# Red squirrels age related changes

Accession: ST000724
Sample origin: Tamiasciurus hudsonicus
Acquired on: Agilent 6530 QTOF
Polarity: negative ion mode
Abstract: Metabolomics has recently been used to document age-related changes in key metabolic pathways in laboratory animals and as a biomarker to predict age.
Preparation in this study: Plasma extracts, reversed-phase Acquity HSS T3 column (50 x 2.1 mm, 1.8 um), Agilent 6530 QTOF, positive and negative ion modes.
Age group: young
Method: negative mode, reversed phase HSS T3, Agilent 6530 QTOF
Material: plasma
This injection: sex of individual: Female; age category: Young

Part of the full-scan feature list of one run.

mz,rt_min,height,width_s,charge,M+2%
207.932,17.37,1.2e3,6,-,-
221.946,17.39,2.8e3,376,-,-
175.023,17.39,2.6e3,23,-,-
201.889,17.41,1.5e3,31,-,-
427.164,17.41,1.3e3,9,-,-
146.936,17.41,1.2e3,6,-,-
360.175,17.42,2.3e3,11,-,-
494.258,17.42,1.2e3,10,-,-
676.336,17.43,1.5e3,14,-,-
298.184,17.43,2.3e3,5,1,-
515.225,17.46,1.4e3,5,-,-
187.874,17.46,1.1e3,22,-,-
644.310,17.47,1.5e3,6,1,-
223.111,17.49,2.3e3,5,-,-
397.256,17.49,2.3e3,5,-,-
317.091,17.49,2.0e3,6,-,-
141.128,17.49,2.0e3,6,-,-
311.998,17.49,1.2e3,6,-,-
245.092,17.50,6.2e3,5,-,-
247.088,17.50,2.8e3,7,-,-
375.275,17.50,2.1e3,4,-,-
323.112,17.50,1.9e3,6,-,-
270.056,17.50,1.5e3,5,-,-
269.840,17.53,1.3e3,4,-,-
489.284,17.55,1.1e3,4,-,-
333.206,17.56,1.2e3,5,-,-
361.166,17.58,1.6e3,5,-,-
329.155,17.58,1.6e3,5,-,-
388.270,17.61,2.1e3,5,1,-
134.890,17.63,1.9e3,10,-,-
397.154,17.63,2.7e3,7,-,-
287.222,17.63,2.5e3,10,-,-
469.227,17.66,5.2e3,13,1,20
207.932,17.66,1.3e3,8,-,-
541.339,17.67,1.9e3,6,1,-
265.854,17.67,1.2e3,7,-,-
531.306,17.67,1.2e3,4,-,-
259.191,17.69,2.6e3,5,-,-
215.166,17.69,1.1e3,6,-,-
511.256,17.70,1.4e3,6,-,-
201.149,17.72,1.8e3,6,-,-
265.850,17.72,1.4e3,7,-,-
187.874,17.73,1.2e3,32,-,-
267.849,17.76,1.4e3,8,-,-
246.075,17.76,1.2e3,26,-,-
287.612,17.77,1.2e3,19,-,-
257.817,17.78,2.5e3,5,-,-
146.937,17.78,1.2e3,51,-,-
309.171,17.78,3.2e3,6,1,-
102.956,17.80,2.1e3,295,-,-
248.960,17.80,1.4e3,55,-,-
498.289,17.81,5.2e3,16,1,-
351.215,17.83,1.1e3,5,-,-
293.175,17.83,5.2e3,5,1,-
243.160,17.83,1.9e3,4,-,-
265.144,17.83,1.8e3,5,-,-
491.301,17.87,2.2e3,5,1,-
134.864,17.87,1.5e3,16,-,-
653.354,17.88,1.3e3,6,1,-
242.946,17.89,1.8e3,39,-,-
279.865,17.91,1.2e3,6,-,-
129.936,17.93,1.1e3,28,-,-
249.149,17.95,5.7e3,5,1,-
559.219,17.95,4.4e3,5,1,-
247.080,17.96,1.3e3,5,-,-
247.131,17.97,2.1e3,4,-,-
242.947,17.97,1.6e3,7,-,-
233.119,17.97,1.2e3,6,-,-
279.868,17.98,1.4e3,23,-,-
134.892,17.98,2.2e3,15,-,-
627.375,17.99,4.2e3,5,1,8
512.268,18.00,1.5e3,13,-,-
179.055,18.00,1.1e3,15,-,-
531.309,18.03,4.5e3,5,1,35
207.931,18.05,1.2e3,19,-,-
215.165,18.11,1.6e3,5,-,-
525.343,18.12,2.2e3,4,1,-
327.216,18.13,2.3e3,5,1,-
289.122,18.13,1.3e3,29,-,-
259.191,18.13,5.6e3,5,1,-
243.160,18.13,3.6e3,5,-,-
257.175,18.14,5.3e3,5,1,-
246.074,18.14,1.3e3,22,-,-
229.181,18.14,1.1e3,5,-,-
653.354,18.15,1.6e3,6,1,-
496.273,18.16,2.7e3,10,1,-
513.272,18.17,2.0e3,5,1,-
242.946,18.18,1.8e3,26,-,-
530.279,18.20,1.2e3,11,1,-
233.120,18.21,1.5e3,6,-,-
267.848,18.22,1.2e3,9,-,-
201.148,18.23,1.3e3,5,-,-
331.191,18.25,1.9e3,5,1,-
286.132,18.25,1.6e3,9,-,-
635.343,18.25,1.4e3,5,1,27
287.612,18.28,1.5e3,26,-,-
339.101,18.29,2.5e3,4,1,-
255.157,18.29,1.3e3,5,-,-
333.207,18.30,2.4e3,6,1,-
339.104,18.30,1.9e3,5,-,-
263.165,18.30,1.1e3,5,-,-
651.338,18.31,1.7e3,12,-,-
257.177,18.32,1.7e3,4,-,-
229.180,18.32,1.6e3,6,-,-
405.249,18.33,1.4e3,6,-,-
637.360,18.35,3.1e3,6,1,13
296.616,18.36,1.2e3,32,-,-
541.338,18.37,6.2e3,5,1,-
531.310,18.37,2.5e3,4,1,32
327.216,18.37,1.4e3,7,-,-
287.611,18.38,1.3e3,7,-,-
672.296,18.38,1.2e3,11,1,-
471.243,18.38,2.4e3,30,-,-
691.320,18.39,5.0e3,27,1,-
671.292,18.40,3.0e3,10,-,-
248.962,18.41,1.4e3,16,-,-
285.205,18.43,2.7e3,6,1,-
712.299,18.43,1.9e3,15,-,-
242.952,18.46,1.6e3,4,-,-
660.169,18.47,3.5e3,5,1,-
134.892,18.48,2.2e3,30,-,-
173.926,18.48,1.5e3,20,-,-
267.849,18.48,1.4e3,17,-,-
281.864,18.48,1.2e3,23,-,-
712.266,18.50,1.6e3,3,-,-
213.149,18.51,1.7e3,5,-,-
203.885,18.51,1.5e3,20,-,-
361.187,18.51,1.5e3,14,-,-
221.843,18.53,1.9e3,28,-,-
627.375,18.53,1.4e3,5,-,-
170.870,18.53,1.4e3,12,-,-
211.917,18.53,1.2e3,26,-,-
336.918,18.54,3.4e3,5,1,47
491.195,18.54,2.2e3,5,1,-
646.239,18.54,1.3e3,11,-,-
561.234,18.55,6.3e3,5,1,9
195.813,18.55,2.6e3,8,-,-
614.209,18.55,2.6e3,10,-,-
334.921,18.55,2.5e3,5,-,-
164.836,18.55,2.3e3,11,-,-
317.964,18.55,1.6e3,6,-,-
640.230,18.56,2.6e3,13,-,-
219.847,18.56,2.5e3,29,-,-
199.805,18.56,1.7e3,8,-,-
319.962,18.56,1.6e3,6,-,-
642.227,18.56,1.1e3,14,-,-
255.822,18.57,5.0e3,17,-,-
257.819,18.57,4.6e3,20,1,41
195.811,18.57,2.8e3,4,-,-
300.199,18.57,1.9e3,5,-,-
575.243,18.57,1.2e3,14,-,-
650.260,18.58,5.6e3,14,1,-
205.839,18.58,5.2e3,150,-,-
333.206,18.58,1.8e3,6,1,-
289.121,18.58,1.7e3,9,-,-
634.216,18.58,1.3e3,12,1,-
160.842,18.58,6.1e3,14,-,-
162.839,18.58,5.5e3,13,1,-
644.242,18.58,4.3e3,12,1,-
197.808,18.58,3.3e3,7,-,-
718.250,18.58,1.5e3,13,-,-
435.203,18.59,6.2e3,6,1,-
207.836,18.59,5.2e3,373,-,-
459.203,18.59,2.4e3,5,1,-
265.852,18.59,2.1e3,28,-,-
712.242,18.59,2.0e3,4,-,-
241.145,18.59,2.0e3,6,-,-
189.870,18.59,1.2e3,24,-,-
209.834,18.60,1.8e3,103,-,-
267.849,18.62,1.4e3,29,-,-
152.979,18.62,1.1e3,9,-,-
125.873,18.63,1.7e3,37,-,-
267.114,18.63,1.5e3,10,-,-
246.075,18.63,1.2e3,11,-,-
215.869,18.64,3.0e3,32,-,-
637.359,18.64,2.9e3,5,1,13
201.889,18.65,2.6e3,20,-,-
134.864,18.65,1.4e3,14,-,-
651.333,18.66,4.2e3,4,1,-
235.858,18.66,1.5e3,33,-,-
187.874,18.66,1.5e3,33,-,-
281.864,18.66,1.3e3,31,-,-
229.145,18.67,1.6e3,4,-,-
217.865,18.68,2.0e3,43,-,-
279.867,18.68,1.9e3,39,-,-
146.936,18.68,1.2e3,8,-,-
283.151,18.68,1.2e3,5,-,-
280.621,18.68,1.1e3,17,-,-
233.861,18.69,2.2e3,94,-,-
564.239,18.70,1.9e3,5,-,-
247.081,18.70,1.6e3,12,-,-
544.296,18.70,1.1e3,18,1,-
528.261,18.71,1.3e3,5,1,-
496.236,18.72,2.9e3,4,1,-
265.853,18.75,1.6e3,23,-,-
531.307,18.76,1.9e3,5,1,44
136.892,18.76,1.3e3,21,-,-
569.281,18.76,1.2e3,13,-,-
541.337,18.77,5.9e3,4,1,-
321.077,18.78,2.3e3,5,1,-
